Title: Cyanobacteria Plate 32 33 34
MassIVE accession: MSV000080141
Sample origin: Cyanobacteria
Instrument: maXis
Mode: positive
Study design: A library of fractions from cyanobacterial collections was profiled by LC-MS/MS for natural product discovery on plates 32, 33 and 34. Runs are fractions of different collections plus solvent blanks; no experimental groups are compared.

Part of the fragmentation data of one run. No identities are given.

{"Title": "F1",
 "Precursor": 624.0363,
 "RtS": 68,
 "mass_to_charge": [622.0278, 540.0084, 413.9712, 475.9983, 477.9901, 391.9669, 125.9926, 455.9890, 414.9889, 290.9238, 393.9740, 558.0115, 288.9343],
 "h": [999, 234, 152, 152, 87, 84, 67, 63, 55, 52, 52, 47, 41]}

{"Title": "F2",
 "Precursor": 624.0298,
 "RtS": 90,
 "mass_to_charge": [622.0270, 540.0038, 351.9577, 393.9683, 228.9784, 331.9502, 624.0287, 455.9815, 374.9738, 352.9384, 285.9466, 125.9890, 458.0021, 333.9504, 541.0082, 291.9389, 475.9928, 415.9668, 558.0135, 268.9234, 413.9744],
 "h": [999, 165, 94, 73, 67, 66, 62, 60, 58, 55, 53, 51, 49, 48, 40, 38, 38, 38, 38, 34, 33]}

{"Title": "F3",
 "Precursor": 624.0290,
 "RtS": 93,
 "mass_to_charge": [622.0290, 540.0063, 558.0200, 477.9887, 455.9909, 393.9652, 413.9789, 415.9734, 289.9416, 306.9376, 353.9505, 331.9481, 475.9936, 371.9766, 248.9220, 269.9354, 337.0985],
 "h": [999, 201, 127, 111, 86, 83, 82, 71, 62, 56, 52, 51, 47, 43, 37, 37, 36]}

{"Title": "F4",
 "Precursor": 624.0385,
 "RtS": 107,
 "mass_to_charge": [622.0289, 455.9792, 540.0045, 289.9454, 332.9388, 413.9758, 477.9893, 311.9508, 475.9966, 290.9249, 541.0048, 415.9790, 292.9254, 393.9731, 351.9564, 349.9622, 621.9468],
 "h": [999, 101, 95, 76, 68, 66, 62, 53, 53, 51, 50, 47, 46, 39, 36, 34, 31]}

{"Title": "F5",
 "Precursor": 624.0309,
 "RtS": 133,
 "mass_to_charge": [622.0284, 540.0012, 413.9826, 353.9537, 558.0095, 372.9480, 475.9909, 415.9755, 207.9877, 624.0342, 393.9711, 204.9751, 349.9705, 289.9471, 457.9850, 455.9918, 288.9348, 477.9913, 398.9518],
 "h": [999, 121, 94, 72, 70, 60, 58, 56, 53, 52, 47, 45, 42, 41, 39, 39, 35, 35, 33]}

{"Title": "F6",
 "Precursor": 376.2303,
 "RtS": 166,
 "mass_to_charge": [376.2294, 374.2151, 358.2257, 97.0093, 342.1882, 180.0815, 141.0359, 359.2215, 360.1960, 166.0682, 149.0419, 107.0484, 129.0735, 282.1323],
 "h": [999, 222, 149, 84, 74, 66, 61, 54, 53, 47, 35, 32, 31, 31]}

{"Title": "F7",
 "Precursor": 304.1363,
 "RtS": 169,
 "mass_to_charge": [304.1357, 168.0511, 109.0267, 288.1402, 189.0886, 129.0702, 123.0416, 154.0638, 137.0443, 285.1171, 213.0605, 97.0102, 107.0900, 153.0645, 128.0658, 170.0491, 286.1262, 139.0392, 285.1760],
 "h": [999, 109, 100, 80, 63, 61, 56, 55, 47, 43, 40, 40, 39, 39, 39, 38, 38, 37, 36]}

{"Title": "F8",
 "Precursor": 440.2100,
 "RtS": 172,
 "mass_to_charge": [440.2103, 140.0518, 424.2130, 178.0673, 422.1974, 152.0513, 166.0678, 168.0467, 238.0909, 425.2159, 194.0640, 159.0780, 407.2085, 438.2020, 294.1178, 423.2059, 97.0114, 250.0885, 182.0613, 292.0941, 388.1959, 406.2005],
 "h": [999, 410, 406, 235, 226, 181, 176, 153, 150, 138, 135, 133, 127, 126, 125, 120, 119, 112, 108, 105, 100, 96]}

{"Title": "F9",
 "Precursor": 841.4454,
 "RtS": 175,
 "mass_to_charge": [432.2179, 433.2195, 448.2089, 416.2238, 434.2131, 446.1968, 435.2090, 417.2252, 421.1753, 418.2261, 415.2070, 391.2117, 416.1551, 450.2026, 430.1957, 449.2222],
 "h": [999, 260, 173, 128, 91, 88, 68, 66, 60, 56, 53, 45, 42, 41, 39, 39]}

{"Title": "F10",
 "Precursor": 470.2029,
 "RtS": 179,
 "mass_to_charge": [470.2037, 166.0690, 168.0478, 368.1361, 392.2255, 140.0519, 374.2116, 390.2057, 181.0906, 376.2284, 152.0523, 413.2887, 431.2937, 356.2032, 153.0605, 224.1098, 180.0820, 342.1844, 169.0558, 178.0667, 468.1879, 454.2067],
 "h": [999, 550, 518, 393, 390, 377, 340, 339, 337, 303, 282, 250, 231, 229, 221, 220, 215, 205, 188, 186, 181, 180]}

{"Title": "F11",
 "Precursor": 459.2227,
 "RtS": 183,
 "mass_to_charge": [168.0475, 406.1580, 440.2094, 456.2179, 152.0528, 424.1688, 161.0963, 169.0545, 424.2065, 457.2227, 408.1590, 140.0503, 407.1655, 426.1802, 178.0694, 119.0838, 180.0846, 196.0650, 166.0679, 220.0816, 117.0667, 180.0484],
 "h": [999, 638, 412, 383, 352, 347, 305, 295, 258, 255, 248, 215, 203, 200, 183, 177, 175, 167, 165, 162, 156, 150]}

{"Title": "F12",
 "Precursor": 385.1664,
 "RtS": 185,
 "mass_to_charge": [257.1010, 385.1659, 304.1381, 338.1564, 161.0269, 191.1447, 221.0488, 151.0756, 163.1498, 129.0685, 140.0532, 207.1371, 370.1822, 231.1401, 97.0108, 168.0490, 159.0863, 105.0683, 175.1140, 332.1315, 141.0358, 325.1469],
 "h": [999, 754, 747, 553, 520, 479, 426, 423, 420, 400, 398, 385, 382, 334, 321, 321, 313, 311, 308, 303, 301, 301]}

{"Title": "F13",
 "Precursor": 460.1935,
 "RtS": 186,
 "mass_to_charge": [168.0471, 169.0536, 152.0540, 440.2092, 458.1795, 428.2078, 460.1908, 153.0613, 180.0461, 424.1695, 192.0820, 194.0647, 140.0510, 153.0252, 206.0600, 441.2187, 154.0489, 198.0563, 220.0812, 424.2153, 440.1636, 276.1009],
 "h": [999, 349, 283, 250, 185, 179, 179, 166, 138, 138, 133, 122, 120, 117, 116, 116, 101, 97, 95, 95, 95, 90]}

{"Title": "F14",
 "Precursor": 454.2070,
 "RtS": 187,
 "mass_to_charge": [454.2070, 168.0484, 166.0672, 152.0533, 181.0913, 180.0826, 139.0446, 141.0647, 156.0509, 353.1603, 344.2068, 180.0480, 358.2231, 153.0583, 131.0823, 208.0805, 376.2234, 120.0838, 306.1334, 436.1752, 196.0778, 266.0858],
 "h": [999, 242, 208, 153, 84, 83, 81, 79, 65, 64, 63, 61, 59, 56, 54, 54, 54, 50, 48, 47, 46, 46]}

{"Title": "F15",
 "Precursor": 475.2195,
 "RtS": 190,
 "mass_to_charge": [168.0475, 169.0531, 140.0507, 475.2145, 152.0526, 208.0790, 472.2020, 440.2064, 456.2031, 170.0433, 182.0627, 180.0491, 156.0466, 153.0239, 473.2008, 166.0684, 154.0296, 457.2142, 167.0393, 190.0679, 377.2321, 238.0916],
 "h": [999, 249, 149, 136, 134, 132, 131, 117, 104, 95, 84, 74, 72, 67, 67, 65, 61, 59, 56, 55, 54, 54]}

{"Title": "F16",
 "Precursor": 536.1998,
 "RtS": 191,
 "mass_to_charge": [168.0479, 536.1973, 169.0503, 346.0924, 152.0515, 390.2148, 145.1008, 194.0985, 156.0486, 376.2271, 208.0775, 195.0676, 281.1279, 214.0532, 133.0668, 154.0306, 534.1895, 502.1952, 357.2065, 196.0781, 202.0516, 119.0846],
 "h": [999, 469, 166, 87, 77, 53, 51, 51, 50, 49, 49, 48, 47, 45, 44, 43, 41, 39, 37, 36, 34, 33]}

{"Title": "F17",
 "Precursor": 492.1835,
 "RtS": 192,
 "mass_to_charge": [168.0474, 490.2074, 492.1894, 169.0502, 474.1653, 154.0641, 156.0471, 211.1444, 441.1932, 274.0820, 440.1932, 153.0613, 458.1774, 107.0879, 196.0755, 184.0408, 170.0474, 194.0621, 180.0473, 360.1079, 193.0839, 126.0014],
 "h": [999, 262, 258, 192, 122, 107, 96, 90, 88, 86, 81, 75, 70, 68, 68, 67, 63, 63, 61, 58, 55, 55]}

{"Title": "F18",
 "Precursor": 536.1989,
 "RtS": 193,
 "mass_to_charge": [168.0478, 536.1974, 156.0421, 169.0512, 153.0226, 166.0340, 170.0474, 126.0005, 194.0628, 123.0268, 153.0601, 502.1896, 374.2120, 181.0546, 276.1055, 196.0452, 346.0945, 359.2119, 152.0501, 166.0676, 145.1050, 160.0814],
 "h": [999, 620, 85, 76, 65, 57, 56, 55, 52, 51, 50, 49, 49, 48, 48, 41, 41, 37, 36, 35, 34, 34]}

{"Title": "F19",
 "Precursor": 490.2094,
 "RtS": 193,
 "mass_to_charge": [168.0476, 490.2097, 488.2003, 440.1910, 169.0487, 152.0536, 159.0762, 198.0607, 170.0433, 208.0774, 236.0701, 358.1439, 141.0389, 138.0349, 131.0864, 180.0478, 181.0905, 117.0689, 261.1127, 360.2044, 119.0531, 147.0789],
 "h": [999, 243, 135, 111, 81, 73, 60, 57, 52, 51, 47, 47, 47, 46, 45, 45, 45, 43, 42, 41, 41, 41]}

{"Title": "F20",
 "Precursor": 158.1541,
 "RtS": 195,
 "mass_to_charge": [158.1542, 102.0900],
 "h": [999, 144]}

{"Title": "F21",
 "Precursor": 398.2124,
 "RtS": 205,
 "mass_to_charge": [398.2115, 362.2244, 396.1610, 166.0663, 162.0511, 360.2206, 119.0828, 358.2243],
 "h": [999, 107, 103, 82, 78, 60, 56, 49]}

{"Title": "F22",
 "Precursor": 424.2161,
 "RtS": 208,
 "mass_to_charge": [392.1818, 119.0263, 393.1850, 424.2156, 152.0535, 140.0523, 408.1761, 390.2081, 394.1790, 220.0782, 238.0895, 166.0675, 117.0698, 153.0597, 274.1620, 99.0146, 168.0473, 190.0687, 139.0448, 178.0684, 141.0604, 192.0816],
 "h": [999, 188, 146, 128, 100, 93, 61, 60, 60, 59, 59, 58, 38, 36, 34, 33, 26, 26, 26, 25, 24, 22]}

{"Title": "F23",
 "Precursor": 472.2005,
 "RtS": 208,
 "mass_to_charge": [168.0479, 472.2021, 181.0541, 470.2067, 152.0552, 208.0817, 182.0612, 167.0438, 153.0610, 184.0424, 105.0711, 220.0779, 194.0611, 236.0788, 340.1742, 305.1677, 133.0595, 156.0460, 135.0820, 150.0642, 169.0515, 209.0854],
 "h": [999, 232, 184, 155, 139, 123, 119, 103, 98, 92, 86, 85, 84, 82, 78, 74, 73, 70, 70, 66, 66, 65]}

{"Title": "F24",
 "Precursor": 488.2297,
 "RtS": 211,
 "mass_to_charge": [168.0471, 152.0524, 169.0509, 226.0882, 488.2289, 180.0467, 138.0358, 182.0651, 198.0533, 209.0806, 456.2027, 153.0589, 184.1150, 181.0877, 192.0865, 131.0833, 208.0783, 457.2051, 440.2015, 344.1177, 410.2108, 194.1009],
 "h": [999, 269, 179, 162, 141, 121, 112, 108, 105, 104, 101, 92, 92, 90, 84, 82, 81, 77, 72, 72, 70, 68]}

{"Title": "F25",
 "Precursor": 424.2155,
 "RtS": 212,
 "mass_to_charge": [392.1814, 424.2148, 393.1831, 152.0533, 140.0525, 276.1061, 153.0593, 394.1786, 168.0473, 238.0903, 408.1728, 390.2084, 294.1154, 129.0694, 220.0806, 208.0787, 166.0685, 180.0826, 192.0831, 372.1972, 190.0673, 182.0622],
 "h": [999, 235, 159, 153, 68, 66, 60, 60, 50, 48, 48, 46, 41, 39, 39, 38, 36, 35, 34, 32, 32, 29]}

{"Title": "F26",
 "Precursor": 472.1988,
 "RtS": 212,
 "mass_to_charge": [168.0474, 472.1994, 166.0676, 169.0542, 208.0764, 438.1968, 140.0507, 236.0749, 190.0670, 178.0650, 180.0461, 184.0420, 262.0874, 152.0537, 196.0438, 166.0297, 153.0626, 180.0888, 206.0631, 153.0225, 148.0231, 264.1080],
 "h": [999, 473, 444, 210, 195, 193, 192, 175, 166, 158, 157, 156, 148, 138, 138, 136, 130, 129, 126, 114, 111, 110]}

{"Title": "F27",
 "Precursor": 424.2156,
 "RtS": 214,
 "mass_to_charge": [392.1807, 424.2156, 152.0529, 153.0603, 276.1051, 393.1828, 168.0472, 294.1166, 372.1980, 220.0797, 390.2092, 178.0680, 238.0889, 154.0670, 208.0785, 408.1761, 394.1784, 406.2041, 262.1259, 140.0522, 169.0539, 166.0694],
 "h": [999, 862, 325, 173, 171, 165, 149, 141, 108, 98, 92, 91, 89, 89, 84, 78, 77, 73, 68, 66, 62, 61]}

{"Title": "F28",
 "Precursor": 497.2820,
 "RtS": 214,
 "mass_to_charge": [497.2821, 360.2376, 361.2410, 145.0975, 495.2726, 192.0956, 155.0842, 227.0941, 152.0556],
 "h": [999, 158, 123, 68, 67, 58, 57, 52, 50]}

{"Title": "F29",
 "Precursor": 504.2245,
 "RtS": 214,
 "mass_to_charge": [168.0470, 242.0847, 504.2286, 214.0525, 210.0979, 196.0784, 152.0510, 220.0801, 169.0520, 181.0583, 126.0405, 105.0682, 194.1010, 470.1989, 154.0686, 179.0870, 244.0779, 502.2043, 372.1616, 360.1103, 153.0619, 117.0740],
 "h": [999, 159, 131, 124, 112, 108, 86, 83, 71, 70, 68, 68, 68, 68, 65, 63, 62, 62, 61, 54, 52, 47]}

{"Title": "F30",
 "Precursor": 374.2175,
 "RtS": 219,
 "mass_to_charge": [374.2155, 161.0953, 107.0485, 152.0512, 159.0791, 140.0531, 342.1875, 137.0407, 173.0943, 133.0994, 344.1965, 275.1819, 326.1865, 177.0694, 100.0224, 115.0503, 114.0392, 145.0659, 359.2265, 162.0994, 165.0705, 180.0903],
 "h": [999, 120, 81, 57, 54, 53, 51, 46, 44, 43, 38, 36, 36, 35, 35, 35, 34, 33, 32, 31, 29, 25]}

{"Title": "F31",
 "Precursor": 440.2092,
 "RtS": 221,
 "mass_to_charge": [168.0470, 238.0893, 152.0523, 440.2089, 178.0685, 182.0633, 220.0791, 190.0665, 169.0533, 140.0538, 161.0947, 154.0659, 107.0491, 117.0721, 177.0604, 392.1418, 119.0747, 208.0800, 266.1251, 195.0573, 178.1208, 194.0618],
 "h": [999, 959, 757, 581, 378, 346, 320, 197, 185, 176, 152, 137, 130, 130, 124, 122, 121, 120, 118, 116, 115, 114]}

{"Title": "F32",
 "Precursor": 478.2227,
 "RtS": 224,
 "mass_to_charge": [478.2224, 460.2108, 398.2250, 476.2841, 461.2179, 286.1436, 224.1116, 241.0603, 220.0825, 272.1313],
 "h": [999, 227, 137, 68, 68, 60, 50, 50, 50, 49]}

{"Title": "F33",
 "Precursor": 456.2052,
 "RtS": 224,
 "mass_to_charge": [168.0478, 456.2068, 208.0770, 169.0508, 156.0477, 152.0535, 374.2111, 170.0469, 140.0523, 254.0862, 153.0628, 206.0653, 164.0513, 184.0414, 154.0689, 126.0039, 180.0824, 166.0312, 130.0770, 167.0445, 194.0620, 218.0635],
 "h": [999, 248, 190, 174, 99, 89, 88, 77, 76, 73, 68, 67, 65, 65, 65, 58, 57, 55, 51, 51, 49, 49]}

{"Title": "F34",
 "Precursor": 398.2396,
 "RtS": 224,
 "mass_to_charge": [301.2148, 398.2392, 382.2351, 378.2101, 319.2267, 396.2244, 283.2042, 215.1379, 239.1817, 157.0994, 197.1328, 320.2293, 377.2216, 383.2404, 302.2168, 379.2478, 126.0371, 363.1988, 166.0703, 161.0941, 341.2089, 165.1199],
 "h": [999, 687, 679, 662, 558, 514, 510, 418, 277, 269, 264, 264, 264, 262, 248, 214, 204, 191, 189, 183, 171, 162]}

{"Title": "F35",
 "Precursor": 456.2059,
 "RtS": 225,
 "mass_to_charge": [168.0481, 456.2038, 156.0476, 169.0511, 190.0684, 194.0625, 153.0242, 208.0788, 152.0533, 125.9994, 170.0450, 153.0598, 236.0727, 310.1136, 454.2018, 181.0551, 254.0848, 218.0596, 220.0780, 237.0825, 141.0231, 196.0382],
 "h": [999, 249, 151, 118, 85, 82, 75, 73, 73, 72, 66, 61, 60, 51, 50, 48, 47, 46, 44, 41, 40, 39]}

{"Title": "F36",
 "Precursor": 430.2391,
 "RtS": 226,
 "mass_to_charge": [430.2383, 428.1830, 366.2370, 414.2253, 166.0716, 394.1758, 399.2322, 401.1911, 129.0738, 187.1483, 165.1316, 396.2081, 131.0872, 202.0770],
 "h": [999, 513, 155, 151, 91, 87, 67, 65, 61, 60, 56, 52, 51, 49]}

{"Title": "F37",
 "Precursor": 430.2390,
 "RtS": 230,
 "mass_to_charge": [430.2382, 119.0853, 415.2118, 135.0800, 107.0840, 281.1390, 366.2405, 147.0650, 416.2154, 428.1891, 120.0893, 396.2028, 161.0986, 282.1415, 149.0261, 103.0529, 394.1806, 174.0900, 352.2237, 415.1109, 428.3151, 414.2037],
 "h": [999, 971, 652, 580, 289, 263, 199, 181, 145, 128, 111, 90, 82, 81, 75, 71, 68, 65, 65, 64, 64, 63]}

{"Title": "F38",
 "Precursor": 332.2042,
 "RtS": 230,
 "mass_to_charge": [300.1769, 301.1816, 332.2059, 166.0698, 129.0688, 152.0522, 105.0716, 143.0806, 103.0515, 167.0775, 140.0548, 149.0596, 257.1485, 301.2259, 117.0689, 145.1039, 177.0768, 99.0275, 149.0952, 181.0891, 147.0797, 151.1066],
 "h": [999, 224, 206, 147, 122, 97, 92, 82, 80, 68, 68, 61, 59, 57, 55, 50, 47, 43, 41, 40, 39, 38]}

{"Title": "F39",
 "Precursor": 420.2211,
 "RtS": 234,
 "mass_to_charge": [420.2211, 152.0536, 153.0594, 166.0690, 220.0810, 208.0795, 276.1055, 356.1713, 194.1004, 181.0528, 332.1300, 182.0609, 294.1161, 238.0890, 390.2076, 304.1348, 140.0518, 161.0977, 418.2272, 404.1880, 190.0707, 388.1965],
 "h": [999, 332, 312, 290, 243, 209, 192, 191, 189, 157, 152, 149, 148, 145, 141, 137, 135, 126, 123, 114, 112, 112]}

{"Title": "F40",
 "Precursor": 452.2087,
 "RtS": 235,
 "mass_to_charge": [168.0474, 152.0528, 156.0469, 140.0521, 236.0751, 254.0866, 126.0023, 127.0086, 237.0813, 153.0270, 206.0611, 198.0609, 418.2418, 190.0688, 211.1438, 192.0819, 111.0252, 194.0582, 166.0681, 323.1258, 105.0564, 452.2143],
 "h": [999, 112, 75, 72, 67, 60, 60, 60, 55, 53, 51, 50, 48, 46, 45, 43, 42, 40, 37, 36, 35, 35]}

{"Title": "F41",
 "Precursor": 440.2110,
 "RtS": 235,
 "mass_to_charge": [168.0472, 169.0547, 440.2119, 152.0540, 208.0784, 438.1978, 182.0655, 220.0771, 178.0708, 238.0885, 194.0632, 140.0525, 180.0488, 190.0695, 153.0588, 170.0572, 178.0339, 153.0237, 181.0561, 150.0366, 187.0617, 176.0580],
 "h": [999, 593, 563, 349, 237, 211, 185, 150, 139, 138, 123, 116, 116, 115, 111, 111, 102, 101, 91, 84, 84, 84]}

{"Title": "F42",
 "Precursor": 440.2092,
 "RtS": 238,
 "mass_to_charge": [168.0474, 440.2084, 169.0555, 208.0833, 220.0790, 152.0503, 304.1339, 194.0615, 180.0450, 438.1915, 153.0606, 126.0005, 424.1783, 437.1903, 192.0837, 184.0467, 218.0960, 195.1208, 407.2031, 134.1118, 292.0966, 406.2036],
 "h": [999, 374, 289, 186, 168, 158, 138, 132, 125, 119, 113, 102, 97, 97, 94, 79, 73, 72, 70, 69, 69, 69]}

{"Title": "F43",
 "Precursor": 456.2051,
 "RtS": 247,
 "mass_to_charge": [168.0477, 456.2048, 169.0506, 152.0534, 153.0269, 97.0098, 167.0722, 125.9993, 153.0602, 170.0427, 107.0494, 192.0855, 180.0480, 178.0692, 99.0259, 194.0615, 202.0523, 176.1147, 149.0623, 168.0845, 356.2022, 155.0233],
 "h": [999, 239, 141, 78, 73, 73, 73, 70, 68, 64, 62, 57, 54, 52, 50, 45, 45, 44, 44, 43, 41, 40]}

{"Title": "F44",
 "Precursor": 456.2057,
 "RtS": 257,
 "mass_to_charge": [168.0478, 456.2058, 169.0505, 170.0442, 125.9999, 153.0227, 214.0526, 308.0959, 145.1000, 166.0683, 166.0312, 164.0520, 208.0796, 167.0404, 127.0079, 194.0970, 125.0329, 98.0067, 152.0527, 190.0648, 180.0469, 141.0926],
 "h": [999, 404, 155, 67, 58, 46, 24, 21, 20, 20, 19, 19, 17, 16, 16, 16, 15, 15, 15, 14, 14, 13]}

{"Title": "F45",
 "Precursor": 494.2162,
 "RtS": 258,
 "mass_to_charge": [494.2167, 168.0468, 174.0871, 476.2064, 202.1182, 398.2291, 169.0496, 382.2315, 477.2095, 153.0618, 109.0619, 492.1775, 105.0757, 399.2267, 206.0614],
 "h": [999, 279, 178, 174, 156, 125, 99, 99, 90, 83, 82, 81, 62, 56, 51]}

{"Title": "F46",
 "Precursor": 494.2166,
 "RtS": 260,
 "mass_to_charge": [494.2167, 168.0467, 398.2323, 202.1241, 476.2074, 174.0869, 380.2220, 150.0931, 399.2360, 184.0366, 360.2416, 328.2228, 169.0450, 477.2102, 478.2117, 121.0249, 277.1436, 175.1102, 154.0452],
 "h": [999, 262, 134, 122, 120, 112, 97, 83, 75, 63, 59, 56, 55, 50, 41, 41, 36, 36, 35]}

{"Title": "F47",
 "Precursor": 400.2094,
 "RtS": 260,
 "mass_to_charge": [400.2082, 166.0660, 382.1933, 398.2224, 306.1450, 280.1471, 382.2350, 341.2007, 161.0939, 224.1100, 319.1482, 119.0738, 149.0416, 374.2234, 153.0633, 300.1559, 203.0960, 360.2362, 296.1310, 238.1281, 152.0537, 376.2269],
 "h": [999, 182, 174, 148, 117, 111, 107, 105, 103, 103, 102, 100, 94, 92, 89, 84, 84, 82, 76, 75, 75, 70]}

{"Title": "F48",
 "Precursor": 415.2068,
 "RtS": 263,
 "mass_to_charge": [413.1922, 412.1896, 99.0257, 101.0219, 395.1809, 121.0227, 117.0694, 116.0543, 105.0697, 398.2124, 133.0648, 129.0703, 119.0841, 169.0979, 152.0538, 166.0671, 381.1642, 91.0506, 97.0140, 147.1122, 167.0874, 355.1845],
 "h": [999, 505, 65, 49, 45, 41, 38, 37, 36, 34, 30, 29, 28, 26, 26, 25, 25, 24, 24, 23, 22, 21]}

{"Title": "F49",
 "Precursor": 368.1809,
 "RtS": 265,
 "mass_to_charge": [368.1811, 336.1541, 265.1317, 99.0144, 293.2017, 119.0836, 272.1724, 133.1011, 247.1244, 181.0790],
 "h": [999, 100, 78, 61, 54, 51, 47, 36, 36, 34]}

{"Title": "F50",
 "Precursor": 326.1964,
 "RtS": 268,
 "mass_to_charge": [326.1932, 105.0688, 129.0684, 119.0846, 97.0080, 145.1004, 173.1150, 218.1011, 189.0578, 186.1280, 91.0563, 170.1073, 128.0629, 143.0829, 248.1488, 131.0855, 166.0703, 152.0540, 169.1015, 137.0399, 144.0844, 111.0253],
 "h": [999, 101, 70, 56, 54, 52, 51, 51, 49, 48, 48, 46, 43, 42, 42, 38, 38, 37, 36, 34, 32, 32]}

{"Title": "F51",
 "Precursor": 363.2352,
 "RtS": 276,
 "mass_to_charge": [361.2385, 360.2359, 329.1957, 363.2364, 328.1987, 153.0559, 106.0712, 105.0699, 119.0865, 330.1977, 152.0520, 129.0677, 91.0539, 99.0270, 331.2093, 130.0722, 149.1166, 123.0269, 147.1185, 167.0714, 93.0662, 120.0905],
 "h": [999, 127, 117, 84, 43, 42, 40, 37, 30, 27, 23, 20, 20, 18, 18, 18, 17, 16, 16, 16, 15, 15]}

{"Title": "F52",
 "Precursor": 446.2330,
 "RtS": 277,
 "mass_to_charge": [446.2323, 174.0887, 143.0876, 193.0573, 276.0637, 444.2184, 426.1671, 225.0509, 444.1689, 396.1449, 376.1268],
 "h": [999, 59, 52, 44, 44, 44, 40, 39, 34, 27, 26]}

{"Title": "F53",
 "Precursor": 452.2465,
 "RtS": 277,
 "mass_to_charge": [452.2480, 166.0660, 402.2141, 153.0600, 168.0475, 140.0526, 343.1859, 165.0653, 360.2024, 152.0498, 264.1133, 250.1271, 167.0753, 180.0823, 145.1037, 193.0904, 111.0271, 274.1287, 161.0936, 342.1880, 107.0750, 193.0675],
 "h": [999, 137, 93, 77, 76, 74, 69, 69, 65, 62, 62, 62, 59, 59, 58, 58, 56, 54, 52, 50, 47, 43]}

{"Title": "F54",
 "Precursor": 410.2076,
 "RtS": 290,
 "mass_to_charge": [410.2046, 99.0269, 192.0863, 168.0481, 129.0723, 169.0502, 408.2149, 239.1077, 180.0741, 243.0831, 378.1659, 97.0088, 258.1255, 152.0538, 137.0404],
 "h": [999, 98, 98, 89, 79, 72, 55, 54, 53, 49, 49, 48, 48, 47, 44]}

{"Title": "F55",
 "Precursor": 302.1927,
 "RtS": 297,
 "mass_to_charge": [302.1941, 175.1491, 152.0529, 235.2052, 121.1003, 153.0930, 147.1179, 157.1036, 163.1106, 139.1097, 183.1345, 123.1161, 185.1308, 93.0699, 135.0271, 251.1987, 109.0994, 183.1121, 140.0544, 300.2046, 199.1473, 285.2213],
 "h": [999, 177, 169, 128, 115, 112, 109, 99, 91, 88, 88, 82, 77, 76, 76, 75, 74, 74, 73, 73, 72, 71]}

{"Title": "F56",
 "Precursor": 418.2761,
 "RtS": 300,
 "mass_to_charge": [418.2766, 386.2500, 416.2598, 185.1359, 152.0552, 166.0697, 99.0279, 153.0603, 387.2538, 260.1483, 416.1868, 137.0381, 128.0637, 261.1439, 341.2092, 217.1194, 131.0864],
 "h": [999, 73, 73, 69, 62, 59, 57, 55, 55, 54, 49, 48, 41, 39, 39, 38, 35]}

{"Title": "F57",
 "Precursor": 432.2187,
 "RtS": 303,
 "mass_to_charge": [432.2184, 414.2073, 415.2081, 319.1292, 235.1076, 188.1001, 166.0650, 401.2224, 202.1180, 386.2303, 416.2051, 189.1110, 286.1391],
 "h": [999, 344, 99, 52, 50, 44, 42, 38, 35, 33, 31, 29, 29]}

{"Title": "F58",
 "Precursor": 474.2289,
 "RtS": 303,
 "mass_to_charge": [474.2295, 456.2213, 246.1124, 194.0643, 168.0542, 472.2104, 161.0882, 134.0594, 340.1855, 457.2144, 121.0227],
 "h": [999, 142, 78, 76, 71, 57, 55, 52, 50, 50, 45]}

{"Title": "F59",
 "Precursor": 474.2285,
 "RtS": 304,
 "mass_to_charge": [474.2297, 456.2206, 162.0890, 276.1040, 168.0470, 246.1152, 263.1022, 392.1861, 287.1230, 180.0884, 172.0955, 457.2195, 458.2161],
 "h": [999, 143, 42, 40, 37, 34, 34, 32, 24, 23, 22, 22, 21]}

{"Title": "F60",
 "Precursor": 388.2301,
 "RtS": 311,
 "mass_to_charge": [388.2299, 152.0530, 362.2144, 131.0840, 99.0254, 358.1840, 140.0509, 166.0671, 309.2070, 171.1204, 97.0110, 145.1014, 181.0892, 117.0682, 232.1653, 178.0697, 328.2096, 148.1093, 105.0692, 111.0313, 163.0471, 372.2086],
 "h": [999, 112, 99, 98, 96, 88, 74, 73, 73, 72, 58, 55, 54, 54, 53, 51, 51, 48, 47, 47, 45, 43]}

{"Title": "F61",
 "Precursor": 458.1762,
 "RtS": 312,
 "mass_to_charge": [458.1774, 99.0265, 140.0521, 168.0487, 194.1003, 152.0534, 178.0670, 97.0105, 383.2126, 153.0610, 163.0572, 294.1562, 456.2013, 168.0822, 145.0408, 294.1172, 190.0968, 167.0752, 169.0524, 183.0693, 114.0360, 247.0860],
 "h": [999, 162, 144, 134, 126, 106, 101, 90, 84, 83, 83, 69, 68, 67, 66, 66, 64, 64, 63, 61, 60, 59]}

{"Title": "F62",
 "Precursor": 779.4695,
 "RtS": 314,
 "mass_to_charge": [401.2297, 402.2340, 325.2134, 341.2070, 323.1947, 326.2180, 241.1551, 403.2324, 324.2060, 399.2102, 342.2126, 147.1151, 269.1882, 301.1717, 356.1957, 162.0644, 268.1740, 313.1795, 253.1603, 241.1234, 281.1500, 168.0449],
 "h": [999, 243, 189, 87, 61, 46, 40, 35, 24, 22, 20, 16, 16, 16, 14, 14, 14, 14, 14, 13, 13, 13]}

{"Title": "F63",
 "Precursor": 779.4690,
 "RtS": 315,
 "mass_to_charge": [401.2298, 325.2138, 402.2344, 341.2087, 403.2346, 241.1545, 324.2058, 326.2163, 323.1950, 255.1706, 313.1786, 400.2472, 162.0617, 397.2773, 383.2132, 384.2187, 254.1677, 309.1790, 123.0857, 342.2126, 139.0715, 122.1047],
 "h": [999, 243, 230, 70, 58, 42, 41, 40, 32, 31, 29, 26, 24, 19, 19, 19, 18, 17, 16, 16, 15, 15]}
